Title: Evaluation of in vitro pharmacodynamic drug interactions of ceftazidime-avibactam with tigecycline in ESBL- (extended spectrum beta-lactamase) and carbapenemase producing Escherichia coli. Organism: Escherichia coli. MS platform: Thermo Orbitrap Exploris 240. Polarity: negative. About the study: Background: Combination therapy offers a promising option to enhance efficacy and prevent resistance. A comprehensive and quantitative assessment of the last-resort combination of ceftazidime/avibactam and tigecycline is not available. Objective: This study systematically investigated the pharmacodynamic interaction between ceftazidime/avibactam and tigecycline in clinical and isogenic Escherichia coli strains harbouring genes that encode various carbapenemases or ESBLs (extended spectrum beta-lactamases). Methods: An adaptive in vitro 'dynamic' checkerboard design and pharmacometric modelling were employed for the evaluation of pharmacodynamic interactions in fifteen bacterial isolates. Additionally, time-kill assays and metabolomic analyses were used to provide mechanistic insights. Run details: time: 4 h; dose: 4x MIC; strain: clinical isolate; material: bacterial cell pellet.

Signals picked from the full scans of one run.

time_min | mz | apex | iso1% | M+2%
6.20 | 179.0384 | 1.1e5 | - | -
6.21 | 148.0441 | 6.1e5 | - | -
6.22 | 203.0233 | 2.6e5 | - | -
6.23 | 89.0245 | 1.6e6 | - | -
6.23 | 345.0807 | 2.5e5 | 11 | 61
6.23 | 291.0991 | 8.0e4 | 18 | -
6.24 | 132.8681 | 5.7e5 | - | -
6.24 | 312.0472 | 1.3e5 | - | -
6.24 | 328.0234 | 7.8e4 | - | -
6.25 | 61.0182 | 2.0e6 | - | -
6.25 | 252.0349 | 2.1e5 | - | -
6.25 | 296.0695 | 1.9e5 | 14 | 15
6.25 | 217.1196 | 1.1e5 | - | -
6.26 | 153.0545 | 4.4e5 | - | -
6.26 | 212.0165 | 1.6e5 | - | -
6.26 | 346.0274 | 9.5e4 | - | -
6.26 | 278.0008 | 8.9e4 | - | -
6.26 | 235.9539 | 8.7e4 | - | -
6.26 | 407.0919 | 8.5e4 | - | -
6.26 | 255.0094 | 7.8e4 | - | -
6.27 | 148.0440 | 8.0e5 | 6 | 5
6.27 | 287.9248 | 7.8e5 | - | -
6.27 | 236.0609 | 6.3e5 | - | -
6.27 | 239.0355 | 4.3e5 | - | -
6.27 | 331.1049 | 3.1e5 | - | -
6.27 | 293.9176 | 2.0e5 | - | -
6.27 | 153.0608 | 1.9e5 | 8 | 37
6.27 | 136.8634 | 1.7e5 | - | -
6.27 | 356.1723 | 1.5e5 | 20 | -
6.27 | 105.0510 | 1.0e5 | - | -
6.28 | 289.9217 | 1.0e6 | 8 | 46
6.28 | 172.8323 | 3.1e5 | - | -
6.28 | 283.9078 | 9.0e4 | - | -
6.28 | 162.9402 | 8.1e4 | - | -
6.29 | 137.1048 | 9.9e5 | - | -
6.30 | 218.1036 | 1.2e6 | 10 | -
6.30 | 281.0993 | 4.3e5 | 10 | -
6.32 | 61.0182 | 2.1e6 | - | -
6.36 | 148.0441 | 6.1e5 | - | -
6.36 | 73.0296 | 4.9e5 | - | -
6.37 | 174.8274 | 3.6e5 | - | -
6.39 | 61.0182 | 2.1e6 | - | -
6.43 | 146.9662 | 2.2e6 | - | -
6.44 | 61.0183 | 2.0e6 | - | -
6.44 | 174.8292 | 1.1e6 | - | -
6.44 | 201.8485 | 2.3e5 | - | -
6.44 | 175.8286 | 9.4e4 | - | -
6.45 | 197.8525 | 1.4e6 | 6 | 27
6.45 | 173.8315 | 2.7e5 | - | -
6.45 | 65.0146 | 1.5e5 | - | -
6.46 | 89.0245 | 1.7e6 | - | -
6.46 | 195.8555 | 1.1e6 | - | -
6.48 | 61.0182 | 2.0e6 | - | -
6.48 | 156.9911 | 5.7e5 | - | -
6.48 | 180.9238 | 8.6e4 | - | -
6.49 | 61.0182 | 2.0e6 | - | -
6.49 | 73.0296 | 5.2e5 | - | -
6.49 | 213.1248 | 9.4e4 | 14 | -
6.50 | 176.8264 | 3.6e5 | - | -
6.50 | 83.0252 | 3.2e5 | - | -
6.52 | 328.0457 | 1.7e5 | 17 | -
6.53 | 179.0384 | 9.4e4 | 13 | -
6.53 | 187.1091 | 8.4e4 | - | -
6.54 | 201.8485 | 1.9e5 | - | -
6.55 | 106.0413 | 2.0e5 | - | -
6.57 | 61.0182 | 2.0e6 | - | -
6.60 | 89.0245 | 1.0e6 | - | -
6.65 | 146.9662 | 1.9e6 | - | -
6.66 | 61.0182 | 2.0e6 | - | -
6.66 | 73.0296 | 6.1e5 | - | -
6.68 | 61.0182 | 1.9e6 | - | -
6.71 | 121.0886 | 1.1e6 | - | -
6.73 | 73.0296 | 6.6e5 | - | -
6.74 | 83.0252 | 2.9e5 | - | -
6.75 | 116.0719 | 6.2e5 | - | -
6.75 | 288.1931 | 3.5e5 | 13 | -
6.75 | 173.8315 | 1.3e5 | - | -
6.76 | 264.1486 | 2.2e5 | 12 | 37
6.76 | 291.1676 | 1.3e5 | 15 | -
6.77 | 61.0182 | 1.9e6 | - | -
6.77 | 89.0245 | 7.5e5 | - | -
6.80 | 120.0853 | 2.1e5 | - | -
6.81 | 91.0302 | 7.6e4 | - | -
6.82 | 61.0182 | 2.0e6 | - | -
6.82 | 137.1047 | 5.5e5 | - | -
6.82 | 106.0412 | 4.6e5 | - | -
6.82 | 65.0146 | 2.7e5 | - | -
6.82 | 171.8345 | 1.3e5 | - | -
6.85 | 213.1248 | 4.1e5 | 12 | -
6.87 | 219.0658 | 1.3e5 | - | -
6.89 | 120.0853 | 4.1e5 | - | -
6.90 | 73.0296 | 7.6e5 | - | -
6.90 | 265.1664 | 9.6e4 | - | -
6.90 | 198.0751 | 9.5e4 | - | -
6.91 | 203.0919 | 3.8e5 | 3 | -
6.91 | 155.0020 | 2.8e5 | - | -
6.93 | 120.0853 | 4.3e5 | - | -
6.93 | 356.1723 | 1.5e5 | 21 | -
6.93 | 179.0474 | 1.1e5 | - | -
6.94 | 134.8949 | 6.9e5 | - | -
6.94 | 89.0245 | 6.3e5 | - | -
6.94 | 136.8919 | 2.0e5 | - | -
6.94 | 194.9061 | 1.4e5 | - | -
6.94 | 173.8315 | 8.5e4 | - | -
6.95 | 61.0183 | 1.9e6 | - | -
6.95 | 155.0020 | 2.8e5 | - | -
6.97 | 61.0182 | 2.1e6 | - | -
6.97 | 116.9287 | 1.1e5 | - | -
6.98 | 83.0252 | 2.8e5 | - | -
6.98 | 127.0015 | 2.1e5 | - | -
7.00 | 134.8949 | 5.9e5 | - | -
7.00 | 65.0146 | 2.0e5 | - | -
7.00 | 209.9493 | 1.9e5 | 10 | 13
7.00 | 190.8596 | 1.1e5 | - | -
7.01 | 61.0182 | 2.0e6 | - | -
7.01 | 171.0665 | 1.2e6 | 8 | -
7.01 | 106.0412 | 1.6e5 | - | -
7.01 | 167.8370 | 1.5e5 | - | -
7.01 | 169.8340 | 1.2e5 | - | -
7.01 | 103.0402 | 1.1e5 | - | -
7.01 | 187.1091 | 8.3e4 | - | -
7.02 | 61.0181 | 2.0e6 | - | -
7.02 | 210.9319 | 1.4e5 | - | -
7.02 | 232.9249 | 1.2e5 | - | -
7.02 | 288.9092 | 8.8e4 | - | -
7.02 | 235.9539 | 8.8e4 | - | -
7.03 | 137.1047 | 4.5e5 | - | -
7.03 | 208.9349 | 3.6e5 | - | -
7.03 | 286.9122 | 2.5e5 | - | -
7.03 | 313.9313 | 1.2e5 | - | -
7.05 | 134.8951 | 3.8e5 | - | -
7.05 | 165.8376 | 2.0e5 | - | -
7.05 | 163.8406 | 2.0e5 | - | -
7.07 | 61.0182 | 2.0e6 | - | -
7.08 | 60.0173 | 9.5e4 | - | -
7.10 | 201.0257 | 2.0e6 | - | -
7.10 | 73.0296 | 5.6e5 | - | -
7.10 | 119.0172 | 1.5e5 | - | -
7.11 | 61.0182 | 2.1e6 | - | -
7.11 | 158.9394 | 9.5e4 | - | -
7.12 | 114.0562 | 1.1e6 | - | -
7.13 | 61.0182 | 2.0e6 | - | -
7.13 | 89.0245 | 6.3e5 | - | -
7.14 | 132.8680 | 5.3e5 | - | -
7.15 | 83.0252 | 3.3e5 | - | -
7.15 | 179.0384 | 1.2e5 | - | -
7.16 | 267.1466 | 1.1e5 | - | -
7.16 | 217.0500 | 9.7e4 | - | -
7.19 | 252.9399 | 4.1e5 | - | -
7.20 | 61.0182 | 2.1e6 | - | -
7.20 | 235.9739 | 4.2e5 | - | -
7.20 | 249.9202 | 2.4e5 | - | -
7.20 | 247.9232 | 2.0e5 | 6 | -
7.20 | 196.0594 | 1.1e5 | - | -
7.21 | 254.9369 | 4.3e5 | 8 | 42
7.21 | 240.9699 | 2.4e5 | - | -
7.21 | 234.9761 | 2.2e5 | - | -
7.21 | 283.0288 | 1.2e5 | - | -
7.21 | 251.9178 | 9.4e4 | - | -
7.21 | 244.9655 | 9.3e4 | - | -
7.21 | 258.9327 | 9.2e4 | - | -
7.22 | 277.1196 | 8.7e4 | 17 | -
7.22 | 158.9893 | 7.4e4 | - | -
7.23 | 199.8493 | 1.6e5 | - | -
7.23 | 118.0697 | 1.3e5 | - | -
7.23 | 201.8485 | 1.2e5 | - | -
7.23 | 261.0847 | 1.1e5 | 17 | 20
7.24 | 114.0562 | 1.9e6 | 5 | 1
7.24 | 106.0412 | 1.9e5 | - | -
7.24 | 199.8514 | 1.1e5 | - | -
7.24 | 236.9715 | 8.5e4 | - | -
7.25 | 217.0033 | 1.8e6 | 7 | 1
7.25 | 156.9911 | 9.3e5 | 5 | -
7.25 | 197.8525 | 6.4e5 | - | -
7.25 | 195.8555 | 6.1e5 | - | -
7.25 | 242.9667 | 1.4e5 | 17 | -
7.25 | 199.0727 | 8.9e4 | - | -
7.27 | 137.1047 | 5.0e5 | - | -
7.27 | 261.8927 | 2.2e5 | - | -
7.27 | 249.9410 | 1.9e5 | - | -
7.27 | 365.8961 | 1.5e5 | - | -
7.27 | 189.8583 | 1.5e5 | - | -
7.27 | 367.8930 | 1.3e5 | - | -
7.27 | 242.9272 | 1.3e5 | - | -
7.27 | 299.8665 | 1.2e5 | - | -
7.27 | 244.9242 | 1.1e5 | - | -
7.29 | 247.9440 | 3.2e5 | - | -
7.29 | 193.8158 | 1.7e5 | - | -
7.29 | 263.8897 | 1.0e5 | - | -
7.30 | 153.8689 | 7.5e5 | - | -
7.30 | 155.8659 | 5.2e5 | - | -
7.30 | 201.8023 | 3.4e5 | - | -
7.30 | 187.8612 | 2.0e5 | - | -
7.30 | 202.0292 | 1.5e5 | - | -
7.30 | 297.8694 | 1.0e5 | - | -
7.30 | 154.8690 | 8.8e4 | - | -
7.30 | 157.8629 | 7.6e4 | - | -
7.31 | 176.8264 | 1.7e6 | - | -
7.31 | 132.8681 | 1.0e6 | - | -
7.31 | 134.8651 | 5.2e5 | - | -
7.31 | 136.8919 | 4.4e5 | - | -
7.31 | 175.8285 | 3.9e5 | - | -
7.31 | 134.8663 | 3.4e5 | - | -
7.31 | 190.8596 | 2.7e5 | - | -
7.31 | 173.0044 | 2.6e5 | - | -
7.31 | 136.8635 | 2.3e5 | - | -
7.31 | 171.0665 | 2.0e5 | - | -
7.31 | 135.8950 | 1.8e5 | - | -
7.31 | 192.8565 | 1.8e5 | - | -
7.31 | 178.8234 | 1.7e5 | - | -
7.32 | 61.0182 | 2.0e6 | - | -
7.32 | 329.1530 | 3.2e5 | 18 | 29
7.32 | 229.0832 | 3.2e5 | 17 | -
7.32 | 119.9472 | 1.8e5 | - | -
7.33 | 128.8924 | 1.4e6 | - | -
7.33 | 255.8224 | 1.4e6 | - | -
7.33 | 257.8195 | 1.3e6 | - | -
7.33 | 134.8949 | 1.2e6 | - | -
7.33 | 174.8274 | 1.2e6 | - | -
7.33 | 121.0887 | 9.2e5 | - | -
7.33 | 161.8426 | 6.5e5 | - | -
7.33 | 259.8165 | 4.8e5 | - | -
7.33 | 189.8617 | 2.7e5 | - | -
7.33 | 169.8317 | 2.1e5 | - | -
7.33 | 265.0379 | 2.0e5 | - | -
7.33 | 219.8457 | 1.8e5 | - | -
7.33 | 169.8341 | 1.8e5 | - | -
7.33 | 191.8589 | 1.6e5 | - | -
7.33 | 221.8427 | 1.3e5 | - | -
7.33 | 258.8193 | 8.9e4 | - | -
7.33 | 256.8223 | 7.7e4 | - | -
7.34 | 166.8353 | 1.2e6 | 14 | 46
7.34 | 164.8365 | 1.2e6 | - | -
7.34 | 159.9058 | 1.1e6 | 7 | 11
7.34 | 166.8369 | 8.3e5 | - | -
7.34 | 159.8454 | 4.9e5 | - | -
7.34 | 194.9061 | 3.7e5 | - | -
7.34 | 170.8361 | 3.2e5 | - | -
7.34 | 186.9250 | 3.0e5 | - | -
7.34 | 158.8470 | 2.7e5 | - | -
7.34 | 192.9588 | 2.3e5 | - | -
7.34 | 179.9558 | 1.8e5 | - | -
7.34 | 212.9959 | 1.8e5 | - | -
7.34 | 206.9748 | 1.3e5 | - | -
7.34 | 181.9531 | 9.2e4 | - | -
7.34 | 170.8025 | 8.4e4 | - | -
7.34 | 116.9287 | 7.8e4 | - | -
7.34 | 207.9790 | 7.7e4 | - | -
7.35 | 61.0182 | 2.1e6 | - | -
7.35 | 134.8951 | 1.2e6 | - | -
7.35 | 92.9282 | 9.6e5 | - | -
7.35 | 152.9369 | 3.2e5 | - | -
7.35 | 214.9930 | 1.2e5 | - | -
7.35 | 170.8398 | 9.5e4 | - | -
7.35 | 203.1041 | 9.3e4 | - | -
7.37 | 136.8634 | 1.4e5 | - | -
7.39 | 61.0182 | 1.9e6 | - | -
7.40 | 134.8838 | 1.7e5 | - | -
7.43 | 144.8699 | 2.1e5 | - | -
7.44 | 170.9115 | 1.4e5 | - | -
7.44 | 250.9454 | 1.0e5 | - | -
7.45 | 60.0173 | 2.1e6 | - | -
7.45 | 92.9281 | 1.6e6 | - | -
7.45 | 121.0887 | 4.8e5 | - | -
7.45 | 404.9425 | 9.6e4 | 29 | -
7.45 | 292.9461 | 8.6e4 | - | -
7.45 | 260.9180 | 8.1e4 | - | -
7.46 | 276.9318 | 5.4e5 | - | -
7.46 | 336.8989 | 2.1e5 | - | -
7.46 | 146.8670 | 2.1e5 | - | -
7.46 | 168.9144 | 2.0e5 | - | -
7.46 | 222.9683 | 1.2e5 | - | -
7.46 | 168.8385 | 1.2e5 | - | -
7.47 | 330.9193 | 1.3e6 | 24 | 41
7.47 | 312.9086 | 1.0e6 | 23 | 38
7.47 | 232.9249 | 5.0e5 | - | -
7.47 | 329.9230 | 3.5e5 | - | -
7.47 | 252.9788 | 3.0e5 | - | -
7.47 | 236.1057 | 1.3e5 | - | -
7.48 | 172.9581 | 8.3e5 | - | -
7.48 | 258.9213 | 8.0e5 | - | -
7.48 | 252.9418 | 6.4e5 | - | -
7.48 | 278.9752 | 3.5e5 | - | -
7.48 | 294.1795 | 2.1e5 | - | -
7.48 | 275.9818 | 2.1e5 | - | -
7.48 | 154.9476 | 1.9e5 | - | -
7.48 | 234.9313 | 1.9e5 | - | -
7.48 | 259.9209 | 1.6e5 | - | -
7.48 | 136.8634 | 1.3e5 | - | -
7.48 | 241.0015 | 1.3e5 | - | -
7.48 | 380.9060 | 1.3e5 | 30 | -
7.48 | 96.9698 | 9.9e4 | - | -
7.48 | 216.9651 | 9.0e4 | - | -
7.48 | 233.9245 | 8.4e4 | - | -
7.48 | 379.9098 | 7.6e4 | - | -
7.49 | 198.9546 | 1.8e6 | - | -
7.49 | 276.9781 | 9.2e5 | - | -
7.49 | 280.0097 | 8.5e5 | - | -
7.49 | 197.9582 | 3.9e5 | - | -
7.49 | 311.9123 | 2.5e5 | - | -
7.49 | 284.0041 | 1.7e5 | - | -
7.49 | 275.9355 | 1.6e5 | - | -
7.49 | 245.0436 | 1.1e5 | - | -
7.49 | 217.0301 | 1.1e5 | - | -
7.49 | 331.1500 | 8.7e4 | - | -
7.49 | 173.9577 | 8.6e4 | - | -
7.49 | 186.0913 | 8.3e4 | - | -
7.49 | 360.9355 | 8.0e4 | - | -
7.49 | 287.9118 | 7.5e4 | - | -
7.50 | 241.0307 | 2.2e5 | - | -
7.50 | 133.0522 | 1.3e5 | - | -
7.50 | 368.0384 | 1.1e5 | - | -
7.50 | 253.9419 | 1.0e5 | - | -
7.50 | 72.9432 | 9.9e4 | - | -
7.50 | 236.9283 | 8.4e4 | - | -
7.51 | 92.9281 | 1.8e6 | - | -
7.51 | 210.9319 | 1.4e6 | - | -
7.51 | 250.9818 | 7.2e5 | 4 | -
7.51 | 220.9712 | 3.3e5 | - | -
7.51 | 209.9344 | 2.9e5 | - | -
7.51 | 173.0044 | 2.7e5 | - | -
7.51 | 313.9602 | 2.7e5 | - | -
7.51 | 257.9250 | 2.3e5 | - | -
7.51 | 96.9222 | 2.0e5 | - | -
7.51 | 231.0720 | 2.0e5 | - | -
7.51 | 251.9454 | 1.7e5 | - | -
7.51 | 277.9780 | 1.4e5 | - | -
7.51 | 197.0570 | 1.3e5 | - | -
7.51 | 268.9016 | 1.2e5 | - | -
7.51 | 211.9317 | 1.0e5 | - | -
7.51 | 306.0768 | 9.8e4 | - | -
7.51 | 256.9614 | 8.8e4 | - | -
7.51 | 302.9282 | 8.3e4 | - | -
7.51 | 166.0545 | 8.2e4 | - | -
7.51 | 308.9378 | 8.0e4 | - | -
7.52 | 293.1761 | 1.1e6 | - | -
7.52 | 316.9550 | 7.1e5 | - | -
7.52 | 173.8314 | 3.6e5 | - | -
7.52 | 300.9683 | 3.2e5 | - | -
7.52 | 244.0456 | 2.7e5 | - | -
7.52 | 254.9388 | 2.3e5 | - | -
7.52 | 169.0604 | 1.8e5 | - | -
7.52 | 199.9541 | 1.6e5 | - | -
7.52 | 431.1274 | 1.6e5 | - | -
7.52 | 222.9909 | 1.4e5 | - | -
7.52 | 319.9541 | 1.4e5 | - | -
7.52 | 262.0167 | 1.3e5 | - | -
7.52 | 70.9462 | 1.3e5 | - | -
7.52 | 318.9521 | 1.2e5 | - | -
7.52 | 317.9530 | 1.0e5 | - | -
7.52 | 246.0426 | 9.1e4 | - | -
7.52 | 328.9593 | 8.7e4 | - | -
7.52 | 243.0277 | 8.5e4 | - | -
7.52 | 308.0714 | 8.5e4 | - | -
7.52 | 433.1245 | 8.3e4 | - | -
7.54 | 314.9580 | 1.1e6 | - | -
7.54 | 180.0669 | 1.0e6 | 11 | -
7.54 | 222.0637 | 8.1e5 | 4 | 36
7.54 | 282.0069 | 6.2e5 | 10 | -
7.54 | 185.0837 | 6.1e5 | - | -
7.54 | 260.0195 | 2.9e5 | - | -
7.54 | 196.9945 | 1.8e5 | - | -
7.54 | 315.9566 | 1.8e5 | - | -
7.54 | 166.9840 | 1.7e5 | - | -
7.54 | 300.0410 | 1.6e5 | - | -
7.54 | 321.9510 | 1.5e5 | - | -
7.54 | 203.1040 | 1.4e5 | - | -
7.54 | 328.1689 | 1.2e5 | - | -
7.54 | 175.0015 | 1.1e5 | - | -
7.54 | 299.9719 | 1.1e5 | - | -
7.54 | 280.9381 | 9.9e4 | - | -
7.54 | 276.0571 | 9.9e4 | - | -
7.54 | 440.9928 | 9.3e4 | - | -
7.54 | 323.9485 | 8.9e4 | - | -
7.54 | 356.9160 | 8.9e4 | - | -
7.54 | 217.0486 | 8.7e4 | - | -
7.54 | 264.0643 | 8.2e4 | - | -
7.54 | 130.9575 | 8.0e4 | - | -
7.55 | 94.9252 | 1.3e6 | - | -
7.55 | 133.0523 | 8.7e5 | - | -
7.55 | 215.0330 | 3.4e5 | - | -
7.55 | 199.0458 | 2.4e5 | - | -
7.55 | 174.9645 | 1.9e5 | - | -
7.55 | 319.0079 | 1.3e5 | - | -
7.55 | 154.0607 | 1.1e5 | - | -
7.55 | 281.0103 | 1.0e5 | - | -
7.55 | 164.0122 | 8.1e4 | - | -
7.56 | 229.0832 | 1.5e6 | 9 | -
7.56 | 185.0570 | 2.0e5 | - | -
7.56 | 200.9514 | 9.9e4 | - | -
7.56 | 186.0817 | 9.2e4 | - | -
7.57 | 117.0195 | 7.8e5 | 6 | -
7.57 | 145.0509 | 8.0e4 | - | -
7.58 | 434.8933 | 9.4e4 | - | -
7.59 | 61.9887 | 1.0e5 | - | -
7.59 | 253.1448 | 8.8e4 | - | -
7.60 | 170.8292 | 8.6e4 | - | -
7.61 | 277.9315 | 1.1e5 | - | -
7.63 | 164.8363 | 7.5e5 | - | -
7.63 | 288.9092 | 2.5e5 | - | -
